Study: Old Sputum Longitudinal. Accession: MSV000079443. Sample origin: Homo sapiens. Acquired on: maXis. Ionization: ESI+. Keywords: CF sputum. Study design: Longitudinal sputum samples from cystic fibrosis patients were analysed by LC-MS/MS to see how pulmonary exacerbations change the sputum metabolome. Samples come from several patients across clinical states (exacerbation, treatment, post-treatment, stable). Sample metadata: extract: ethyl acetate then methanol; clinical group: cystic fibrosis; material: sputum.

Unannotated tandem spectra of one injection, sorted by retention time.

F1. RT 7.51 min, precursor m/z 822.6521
ms2 <- data.frame(mz = c(147.100, 184.069, 186.073, 288.284, 288.919, 343.127, 347.304, 457.226, 474.280, 553.254, 605.561, 739.839, 807.654, 808.005),
  intensity = c(20, 100, 20, 23, 21, 20, 23, 26, 19, 20, 20, 20, 21, 21))

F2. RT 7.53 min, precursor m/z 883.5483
ms2 <- data.frame(mz = c(89.047, 148.852, 226.950, 249.153, 251.126, 283.019, 304.299, 341.311, 553.257, 554.254, 604.517, 627.533, 628.541, 656.436),
  intensity = c(15, 13, 15, 16, 18, 44, 15, 23, 100, 41, 13, 76, 20, 16))

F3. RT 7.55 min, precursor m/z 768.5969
ms2 <- data.frame(mz = c(120.160, 164.007, 184.069, 185.066, 361.219, 415.272, 427.125, 437.190, 439.203, 441.298, 471.312, 563.522, 709.513, 765.514),
  intensity = c(15, 11, 100, 16, 12, 12, 12, 31, 18, 19, 11, 14, 19, 15))

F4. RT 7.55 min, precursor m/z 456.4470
ms2 <- data.frame(mz = c(198.856, 200.196, 201.203, 213.969, 227.019, 227.205, 231.986, 240.028, 244.929, 283.257, 284.261, 319.185, 390.284, 437.342),
  intensity = c(28, 96, 24, 24, 30, 32, 34, 25, 26, 100, 39, 27, 30, 33))

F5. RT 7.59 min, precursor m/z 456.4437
ms2 <- data.frame(mz = c(88.064, 95.011, 162.023, 200.198, 201.194, 227.199, 228.223, 283.259, 284.262, 319.082, 331.213, 375.372, 399.249, 454.410),
  intensity = c(10, 10, 10, 100, 10, 14, 10, 41, 19, 10, 24, 11, 12, 10))

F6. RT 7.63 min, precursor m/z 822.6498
ms2 <- data.frame(mz = c(184.067, 185.110, 222.002, 415.280, 424.887, 433.207, 465.220, 484.792, 536.407, 554.261, 581.233, 675.266, 706.303, 761.538),
  intensity = c(100, 15, 15, 17, 15, 17, 15, 15, 15, 25, 26, 15, 16, 15))

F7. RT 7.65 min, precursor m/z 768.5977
ms2 <- data.frame(mz = c(124.993, 157.881, 169.220, 184.068, 185.068, 203.171, 307.301, 388.297, 436.177, 437.189, 438.204, 563.528, 629.238, 709.517),
  intensity = c(5, 6, 6, 100, 9, 6, 5, 5, 5, 20, 12, 12, 6, 9))

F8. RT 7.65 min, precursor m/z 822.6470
ms2 <- data.frame(mz = c(117.967, 184.066, 185.072, 185.107, 337.267, 410.893, 476.213, 487.867, 590.730, 607.143, 659.405, 743.843, 818.602, 819.610),
  intensity = c(15, 100, 20, 15, 14, 21, 17, 14, 15, 17, 16, 18, 14, 16))

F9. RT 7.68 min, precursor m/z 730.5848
ms2 <- data.frame(mz = c(127.144, 135.113, 184.068, 307.305, 308.288, 337.271, 339.287, 340.287, 343.188, 392.291, 399.253, 491.363, 589.558, 727.582),
  intensity = c(15, 15, 100, 15, 20, 26, 98, 35, 22, 19, 15, 19, 19, 22))

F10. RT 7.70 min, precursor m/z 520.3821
ms2 <- data.frame(mz = c(133.092, 142.019, 155.004, 199.033, 331.228, 348.360, 349.367, 366.365, 367.373, 371.276, 403.270, 438.158, 446.335, 502.364),
  intensity = c(17, 18, 25, 14, 16, 100, 45, 43, 21, 15, 14, 14, 21, 26))

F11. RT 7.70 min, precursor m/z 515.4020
ms2 <- data.frame(mz = c(173.012, 200.089, 231.139, 233.148, 282.262, 313.199, 350.256, 350.755, 351.253, 352.765, 353.266, 354.201, 359.757, 474.319),
  intensity = c(10, 8, 9, 12, 9, 8, 100, 62, 18, 11, 9, 9, 15, 9))

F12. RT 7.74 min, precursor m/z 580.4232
ms2 <- data.frame(mz = c(265.249, 291.152, 293.183, 317.184, 320.163, 342.133, 343.153, 350.225, 395.349, 477.235, 518.361, 524.307, 576.370, 580.418),
  intensity = c(22, 40, 28, 19, 20, 21, 22, 24, 35, 27, 21, 21, 25, 100))
